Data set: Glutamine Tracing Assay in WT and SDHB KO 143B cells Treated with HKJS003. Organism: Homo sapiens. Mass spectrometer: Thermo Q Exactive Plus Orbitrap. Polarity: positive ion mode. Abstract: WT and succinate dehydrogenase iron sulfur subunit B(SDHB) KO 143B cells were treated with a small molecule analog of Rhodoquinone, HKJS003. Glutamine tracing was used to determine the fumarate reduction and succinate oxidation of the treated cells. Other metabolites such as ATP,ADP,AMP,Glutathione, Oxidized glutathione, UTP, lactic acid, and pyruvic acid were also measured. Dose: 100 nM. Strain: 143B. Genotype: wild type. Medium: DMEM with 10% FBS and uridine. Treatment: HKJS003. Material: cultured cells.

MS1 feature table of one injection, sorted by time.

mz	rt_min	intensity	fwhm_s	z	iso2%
197.017	12.33	2.6e4	17	-	-
169.095	12.35	5.2e5	16	-	-
210.109	12.35	1.4e5	24	-	-
203.223	12.35	8.8e4	27	-	-
359.204	12.35	7.1e4	17	-	-
211.133	12.35	4.8e4	102	-	-
173.129	12.35	4.7e4	22	-	-
152.082	12.35	4.1e4	97	-	-
387.018	12.35	3.0e4	6	-	-
132.166	12.35	3.0e4	42	-	-
130.093	12.35	2.8e4	6	-	-
225.173	12.38	2.7e5	32	-	-
315.188	12.38	1.1e5	16	-	-
147.107	12.38	1.1e5	9	-	-
251.135	12.38	1.0e5	19	-	-
130.081	12.38	8.7e4	13	-	-
267.059	12.38	7.7e4	27	-	-
413.165	12.38	6.9e4	12	-	-
91.055	12.38	6.3e4	6	-	-
147.121	12.38	5.5e4	12	-	-
212.106	12.38	5.3e4	17	-	-
249.067	12.38	4.6e4	27	-	-
349.138	12.38	4.6e4	12	-	-
165.102	12.38	3.9e4	39	-	-
105.063	12.38	3.9e4	62	-	-
138.103	12.38	3.7e4	115	-	-
147.162	12.38	3.7e4	12	-	-
196.126	12.38	3.6e4	22	-	-
220.133	12.38	3.5e4	22	-	-
180.138	12.38	3.4e4	39	-	-
377.229	12.38	3.4e4	32	-	-
226.087	12.38	2.9e4	20	-	-
216.123	12.38	2.9e4	10	-	-
293.219	12.40	7.9e4	12	-	-
337.170	12.40	7.7e4	13	-	-
303.214	12.40	7.6e4	23	-	-
244.059	12.40	6.0e4	19	-	-
359.164	12.40	5.9e4	13	-	-
126.078	12.40	5.1e4	162	-	-
232.170	12.40	4.2e4	104	-	-
127.123	12.40	4.2e4	22	-	-
180.045	12.40	3.8e4	81	-	-
127.076	12.40	3.4e4	38	-	-
218.186	12.42	3.2e5	50	-	-
133.099	12.42	6.1e4	65	-	-
245.057	12.42	5.1e4	24	-	-
177.102	12.42	5.0e4	56	-	-
208.133	12.42	4.1e4	97	-	-
244.191	12.42	3.7e4	42	-	-
358.201	12.45	5.0e5	13	-	-
148.110	12.45	1.3e5	20	-	-
231.069	12.45	6.5e4	29	-	-
482.406	12.45	5.5e4	39	-	-
163.076	12.45	5.4e4	9	-	-
205.086	12.45	4.4e4	33	-	-
228.171	12.45	4.4e4	33	-	-
214.180	12.45	3.6e4	22	-	-
222.149	12.45	3.5e4	20	-	-
468.183	12.47	1.1e5	9	-	-
332.111	12.47	8.7e4	12	-	-
91.054	12.47	6.8e4	12	-	-
399.145	12.47	6.1e4	23	-	-
276.071	12.47	5.9e4	10	-	-
354.093	12.47	5.8e4	12	-	-
180.102	12.47	4.9e4	147	-	-
350.073	12.47	4.4e4	12	-	-
333.300	12.47	4.0e4	14	-	-
85.065	12.47	3.6e4	7	-	-
400.244	12.47	3.5e4	12	-	-
200.201	12.47	3.3e4	6	-	-
366.041	12.50	1.9e5	14	-	-
304.066	12.50	1.8e5	10	-	-
349.076	12.50	1.1e5	12	-	-
155.107	12.50	4.0e4	112	-	-
372.152	12.50	3.7e4	7	-	-
367.135	12.52	3.6e5	12	1	-
360.033	12.52	1.2e5	14	-	-
385.073	12.52	8.1e4	13	-	-
328.091	12.52	7.0e4	12	-	-
247.179	12.52	6.7e4	12	-	-
436.343	12.52	5.6e4	17	-	-
105.070	12.52	4.6e4	35	-	-
172.112	12.52	4.0e4	39	-	-
327.094	12.54	1.4e5	13	-	-
137.048	12.54	1.0e5	36	-	-
137.091	12.54	8.9e4	27	-	-
200.128	12.54	5.1e4	29	-	-
216.632	12.54	4.9e4	17	-	-
464.018	12.54	4.3e4	10	-	-
154.098	12.54	4.0e4	81	-	-
149.082	12.54	3.2e4	14	-	-
187.144	12.54	3.2e4	14	-	-
255.098	12.57	3.3e5	27	1	-
106.029	12.57	6.5e4	17	-	-
130.164	12.57	6.2e4	10	-	-
167.082	12.57	4.9e4	27	-	-
214.099	12.57	4.7e4	23	-	-
333.108	12.57	4.6e4	10	-	-
172.147	12.57	4.4e4	26	-	-
155.129	12.59	2.5e5	100	-	-
